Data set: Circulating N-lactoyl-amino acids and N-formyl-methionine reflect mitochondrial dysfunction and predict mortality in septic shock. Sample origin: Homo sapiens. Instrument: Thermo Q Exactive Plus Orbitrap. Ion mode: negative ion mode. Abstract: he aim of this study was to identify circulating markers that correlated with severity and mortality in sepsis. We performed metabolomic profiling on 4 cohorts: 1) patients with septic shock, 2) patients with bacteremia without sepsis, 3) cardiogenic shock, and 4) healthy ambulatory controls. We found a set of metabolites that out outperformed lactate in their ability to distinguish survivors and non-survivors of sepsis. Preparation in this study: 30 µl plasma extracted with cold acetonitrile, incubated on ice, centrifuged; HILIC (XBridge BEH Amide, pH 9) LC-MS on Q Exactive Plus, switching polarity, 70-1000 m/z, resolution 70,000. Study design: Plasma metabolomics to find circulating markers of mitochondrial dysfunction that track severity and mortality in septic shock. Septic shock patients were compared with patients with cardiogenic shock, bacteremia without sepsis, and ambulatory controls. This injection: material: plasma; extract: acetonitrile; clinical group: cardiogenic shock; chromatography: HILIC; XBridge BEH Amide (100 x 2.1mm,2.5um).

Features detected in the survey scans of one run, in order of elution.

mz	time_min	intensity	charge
135.971	4.77	3.4e4	-
85.005	4.79	7.3e5	-
365.071	4.79	5.2e5	1
122.000	4.79	3.9e5	-
111.031	4.79	3.5e5	-
112.015	4.79	3.2e5	-
262.070	4.79	3.0e5	1
385.088	4.79	2.6e5	1
166.003	4.79	2.3e5	-
74.025	4.79	1.8e5	-
146.025	4.79	1.6e5	-
163.040	4.79	1.4e5	-
324.073	4.79	1.2e5	-
181.000	4.79	9.9e4	-
181.064	4.79	8.4e4	-
119.050	4.79	6.5e4	-
208.062	4.79	6.3e4	-
238.025	4.79	6.2e4	-
544.148	4.79	6.1e4	-
590.109	4.79	5.8e4	-
202.049	4.79	5.1e4	-
410.148	4.79	4.8e4	-
331.083	4.79	3.4e4	-
272.063	4.79	3.3e4	-
612.227	4.81	2.8e5	-
360.130	4.81	2.3e5	-
217.083	4.81	1.6e5	-
335.650	4.81	1.4e5	-
541.266	4.81	1.4e5	-
310.658	4.81	7.8e4	-
280.084	4.81	7.3e4	-
281.958	4.81	5.8e4	-
320.162	4.81	4.4e4	-
166.013	4.81	4.0e4	-
531.110	4.83	8.2e5	1
675.166	4.83	6.4e5	-
84.951	4.83	3.5e5	-
191.020	4.83	3.3e5	-
344.655	4.83	3.1e5	2
756.284	4.83	2.3e5	-
736.131	4.83	2.2e5	-
339.092	4.83	2.0e5	-
690.317	4.83	2.0e5	1
98.949	4.83	2.0e5	-
182.047	4.83	1.2e5	-
384.047	4.83	1.1e5	-
236.060	4.83	9.0e4	-
683.195	4.83	7.3e4	-
88.988	4.83	6.0e4	-
379.069	4.83	5.2e4	-
138.020	4.83	4.7e4	-
165.023	4.83	3.5e4	-
150.056	4.85	6.0e5	-
348.070	4.85	4.4e5	-
389.084	4.85	4.0e5	1
483.148	4.85	3.9e5	1
97.041	4.85	3.7e5	-
506.152	4.85	3.6e5	-
426.014	4.85	3.4e5	-
471.126	4.85	2.7e5	-
513.141	4.85	2.6e5	-
362.065	4.85	2.4e5	-
134.028	4.85	2.3e5	-
182.115	4.85	2.1e5	-
175.025	4.85	2.0e5	-
189.088	4.85	1.3e5	-
473.142	4.85	1.3e5	-
410.050	4.85	1.2e5	-
200.986	4.85	1.2e5	-
277.074	4.85	1.0e5	-
194.906	4.85	9.5e4	-
200.969	4.85	8.8e4	-
278.981	4.85	8.6e4	-
364.062	4.85	8.2e4	-
152.996	4.85	7.4e4	-
112.937	4.85	6.7e4	-
136.007	4.85	6.5e4	-
80.965	4.85	5.8e4	-
316.045	4.85	4.8e4	-
198.075	4.87	3.7e5	-
204.088	4.87	3.3e5	-
296.135	4.87	2.4e5	-
215.104	4.87	1.6e5	-
455.132	4.87	1.3e5	-
291.109	4.87	1.2e5	-
678.106	4.87	1.2e5	-
333.057	4.87	8.8e4	-
565.302	4.87	8.4e4	-
156.064	4.87	8.0e4	-
115.004	4.87	4.3e4	-
125.036	4.87	4.1e4	-
284.268	4.87	3.9e4	-
79.957	4.89	6.0e5	-
464.194	4.89	5.4e5	1
218.104	4.89	4.2e5	-
227.961	4.89	3.6e5	-
74.025	4.89	3.6e5	-
189.041	4.89	1.7e5	-
210.039	4.89	1.3e5	-
104.036	4.89	1.2e5	-
119.976	4.89	1.2e5	-
620.081	4.89	1.1e5	-
745.096	4.89	9.6e4	-
266.067	4.89	9.0e4	-
245.971	4.89	6.7e4	-
440.101	4.89	5.9e4	-
92.975	4.89	5.4e4	-
81.953	4.89	4.3e4	-
307.047	4.91	3.9e5	-
136.892	4.91	3.1e5	-
125.007	4.91	3.0e5	-
521.034	4.91	2.5e5	-
156.053	4.91	2.5e5	-
286.978	4.91	2.1e5	-
275.032	4.91	2.1e5	-
543.016	4.91	1.9e5	-
116.114	4.91	1.9e5	-
257.078	4.91	1.6e5	-
174.077	4.91	1.6e5	-
125.004	4.91	1.5e5	-
564.998	4.91	1.5e5	-
251.018	4.91	1.5e5	-
150.017	4.91	1.1e5	-
135.895	4.91	1.0e5	-
84.046	4.91	8.7e4	-
106.041	4.91	6.6e4	-
343.995	4.91	5.5e4	-
365.090	4.91	5.0e4	-
145.051	4.91	4.4e4	-
329.029	4.93	6.3e5	1
281.068	4.93	5.4e5	-
292.140	4.93	3.9e5	1
418.001	4.93	3.0e5	-
158.046	4.93	3.0e5	-
298.160	4.93	2.5e5	-
357.111	4.93	2.4e5	-
476.026	4.93	2.1e5	-
417.155	4.93	1.2e5	-
164.000	4.93	1.1e5	-
338.052	4.93	9.3e4	-
211.098	4.93	7.5e4	-
334.095	4.93	7.2e4	-
185.994	4.93	4.2e4	-
175.018	4.93	4.0e4	-
338.110	4.95	8.7e4	-
534.050	4.95	7.9e4	-
345.003	4.95	5.2e4	-
285.095	4.95	4.7e4	-
292.073	4.97	3.8e5	-
208.985	4.97	1.1e5	-
247.094	4.97	7.3e4	-
334.082	4.97	7.1e4	-
411.032	4.97	3.8e4	-
299.089	4.99	5.1e5	-
206.011	4.99	3.3e5	-
143.035	4.99	2.7e5	-
181.966	4.99	2.6e5	-
192.030	4.99	2.3e5	-
230.115	4.99	1.5e5	-
213.114	4.99	9.3e4	-
141.011	4.99	4.7e4	-
245.043	5.01	7.0e5	-
128.072	5.01	6.9e5	-
149.055	5.01	5.2e5	-
116.973	5.01	4.0e5	-
160.062	5.01	3.9e5	-
144.067	5.01	3.2e5	-
193.018	5.01	2.7e5	-
247.041	5.01	2.7e5	-
239.991	5.01	2.1e5	-
264.088	5.01	1.9e5	-
287.162	5.01	1.5e5	-
118.970	5.01	1.0e5	-
123.056	5.01	7.4e4	-
285.083	5.03	8.2e5	1
291.103	5.03	5.9e5	-
142.051	5.03	5.2e5	-
366.118	5.03	5.2e5	-
261.029	5.03	5.0e5	-
264.035	5.03	3.6e5	-
278.062	5.03	2.9e5	-
349.126	5.03	2.9e5	-
124.003	5.03	2.0e5	-
355.146	5.03	1.7e5	-
172.015	5.03	1.1e5	-
78.986	5.03	1.1e5	-
324.094	5.03	1.0e5	-
172.098	5.03	1.0e5	-
165.019	5.03	9.1e4	-
275.054	5.03	8.6e4	-
310.091	5.04	5.1e5	-
296.135	5.04	4.5e5	-
129.019	5.04	4.1e5	-
369.121	5.04	3.1e5	-
305.023	5.04	2.8e5	-
308.135	5.04	2.3e5	-
202.072	5.04	2.2e5	-
73.019	5.04	2.1e5	-
115.053	5.04	2.0e5	-
377.146	5.04	2.0e5	-
326.146	5.04	1.8e5	-
243.062	5.04	1.8e5	-
334.126	5.04	1.6e5	-
314.155	5.04	1.4e5	-
306.087	5.04	1.3e5	-
112.040	5.04	1.3e5	-
203.068	5.04	1.1e5	-
370.182	5.06	4.7e5	-
299.136	5.06	4.5e5	-
160.025	5.06	2.5e5	-
185.057	5.06	1.7e5	-
147.040	5.06	1.5e5	-
201.113	5.06	1.4e5	-
199.007	5.06	1.1e5	-
344.135	5.06	1.1e5	-
270.092	5.06	9.2e4	-
512.171	5.06	7.4e4	-
565.302	5.08	8.2e5	1
364.162	5.08	7.3e5	-
366.151	5.08	6.7e5	-
259.013	5.08	5.2e5	-
133.051	5.08	4.4e5	-
225.055	5.08	3.5e5	-
199.098	5.08	2.5e5	-
241.093	5.08	2.1e5	-
133.014	5.08	2.0e5	-
309.102	5.08	1.9e5	-
394.135	5.08	1.8e5	-
375.142	5.08	1.6e5	-
344.655	5.08	1.5e5	-
99.020	5.08	1.4e5	-
506.152	5.08	1.4e5	-
189.077	5.08	1.4e5	-
164.028	5.08	1.2e5	-
302.156	5.08	1.1e5	-
286.017	5.08	1.1e5	-
110.025	5.08	1.0e5	-
87.020	5.08	9.9e4	-
404.708	5.10	8.1e5	2
305.119	5.10	7.6e5	-
318.114	5.10	7.3e5	-
145.062	5.10	7.3e5	-
583.312	5.10	5.4e5	1
494.739	5.10	4.5e5	-
86.025	5.10	4.4e5	-
142.020	5.10	3.8e5	-
543.281	5.10	3.6e5	-
491.729	5.10	3.6e5	2
331.146	5.10	3.5e5	-
253.057	5.10	3.3e5	-
77.016	5.10	3.2e5	-
624.339	5.10	3.1e5	-
485.167	5.10	2.9e5	-
135.048	5.10	2.7e5	-
89.027	5.10	2.4e5	-
230.013	5.10	2.2e5	-
343.647	5.10	2.0e5	-
293.115	5.10	2.0e5	-
88.040	5.10	1.8e5	-
293.176	5.10	1.8e5	-
321.080	5.10	1.6e5	-
313.115	5.10	1.6e5	-
119.031	5.10	1.6e5	-
201.038	5.10	1.4e5	-
92.031	5.10	1.4e5	-
330.114	5.10	1.3e5	-
324.132	5.12	8.2e5	-
173.093	5.12	3.1e5	-
113.020	5.12	2.1e5	-
122.025	5.12	1.4e5	-
335.129	5.12	1.2e5	-
353.120	5.12	9.1e4	-
342.122	5.14	7.6e5	-
348.142	5.14	5.2e5	-
375.130	5.14	4.3e5	-
266.140	5.14	3.8e5	-
222.150	5.14	3.7e5	-
112.017	5.14	3.0e5	-
215.135	5.14	1.8e5	-
185.087	5.14	1.7e5	-
84.009	5.14	1.4e5	-
205.053	5.14	1.4e5	-
451.220	5.14	1.3e5	-
161.009	5.14	8.6e4	-
148.052	5.16	7.7e5	-
197.082	5.16	6.8e5	-
225.062	5.16	5.1e5	-
311.110	5.16	5.0e5	-
269.088	5.16	4.9e5	-
159.077	5.16	4.2e5	-
202.120	5.16	4.1e5	-
102.046	5.16	3.8e5	-
162.059	5.16	3.7e5	-
127.001	5.16	3.7e5	-
567.317	5.16	3.6e5	-
120.057	5.16	3.3e5	-
559.209	5.16	3.3e5	-
317.130	5.16	3.2e5	-
272.098	5.16	3.1e5	-
275.108	5.16	2.8e5	-
171.066	5.16	2.8e5	-
110.045	5.16	2.6e5	-
183.061	5.16	2.4e5	-
214.926	5.16	2.3e5	-
227.079	5.16	2.0e5	-
329.109	5.16	1.7e5	-
153.059	5.16	1.7e5	-
220.942	5.16	1.6e5	-
407.096	5.16	1.6e5	-
271.067	5.16	1.6e5	-
152.056	5.16	1.5e5	-
221.160	5.16	1.5e5	-
307.084	5.16	1.4e5	-
217.041	5.16	1.3e5	-
321.113	5.18	8.1e5	-
99.009	5.18	8.0e5	-
408.687	5.18	7.7e5	2
425.142	5.18	6.7e5	-
104.035	5.18	6.7e5	-
115.040	5.18	6.5e5	-
76.040	5.18	6.4e5	-
183.070	5.18	6.1e5	-
122.045	5.18	6.0e5	-
153.017	5.18	6.0e5	-
97.030	5.18	5.8e5	-
411.697	5.18	5.6e5	2
499.727	5.18	5.4e5	2
244.094	5.18	5.2e5	-
231.082	5.18	3.9e5	-
99.045	5.18	3.8e5	-
364.137	5.18	3.5e5	-
156.027	5.18	3.3e5	-
117.033	5.18	2.8e5	-
261.059	5.18	2.5e5	-
278.118	5.18	2.4e5	-
94.039	5.18	2.3e5	-
371.126	5.18	2.2e5	-
86.052	5.18	2.1e5	-
267.079	5.18	2.1e5	-
370.157	5.18	2.1e5	-
237.092	5.18	2.1e5	-
120.045	5.18	1.8e5	-
171.041	5.18	1.8e5	-
552.191	5.18	1.7e5	-
74.045	5.18	1.5e5	-
111.009	5.18	1.5e5	-
401.076	5.18	1.5e5	-
107.042	5.18	1.4e5	-
186.077	5.18	1.2e5	-
91.004	5.18	1.1e5	-
157.037	5.18	1.1e5	-
378.150	5.20	7.6e5	-
403.700	5.20	7.6e5	2
502.737	5.20	7.5e5	-
227.087	5.20	7.5e5	-
439.161	5.20	5.3e5	-
431.162	5.20	4.9e5	-
553.189	5.20	4.8e5	-
504.136	5.20	3.8e5	-
107.035	5.20	3.5e5	-
282.119	5.20	3.4e5	-
490.721	5.20	3.3e5	-
662.315	5.20	3.0e5	-
215.068	5.20	2.9e5	-
243.124	5.20	2.6e5	-
493.732	5.20	2.5e5	-
259.077	5.20	2.3e5	-
547.169	5.20	2.2e5	-
81.035	5.20	2.0e5	-
128.005	5.20	1.8e5	-
141.019	5.20	1.6e5	-
204.051	5.20	1.5e5	-
169.070	5.20	1.3e5	-
327.101	5.20	1.3e5	-
459.151	5.20	1.3e5	-
130.041	5.20	1.2e5	-
303.113	5.20	1.2e5	-
99.028	5.20	1.1e5	-
207.051	5.20	1.1e5	-
181.010	5.20	1.0e5	-
162.041	5.22	3.4e5	-
130.051	5.22	3.3e5	-
288.140	5.22	2.5e5	-
316.097	5.22	1.8e5	-
193.072	5.22	1.5e5	-
225.088	5.22	1.4e5	-
193.035	5.22	1.2e5	-
159.030	5.22	9.6e4	-
267.110	5.24	5.8e5	-
195.089	5.24	4.5e5	-
353.105	5.24	2.8e5	-
230.103	5.24	2.7e5	-
275.054	5.24	1.9e5	-
96.009	5.24	1.7e5	-
166.995	5.24	1.7e5	-
117.929	5.24	1.4e5	-
135.045	5.24	7.8e4	-
88.988	5.24	7.3e4	-
266.946	5.26	7.3e5	-
245.043	5.26	6.4e5	-
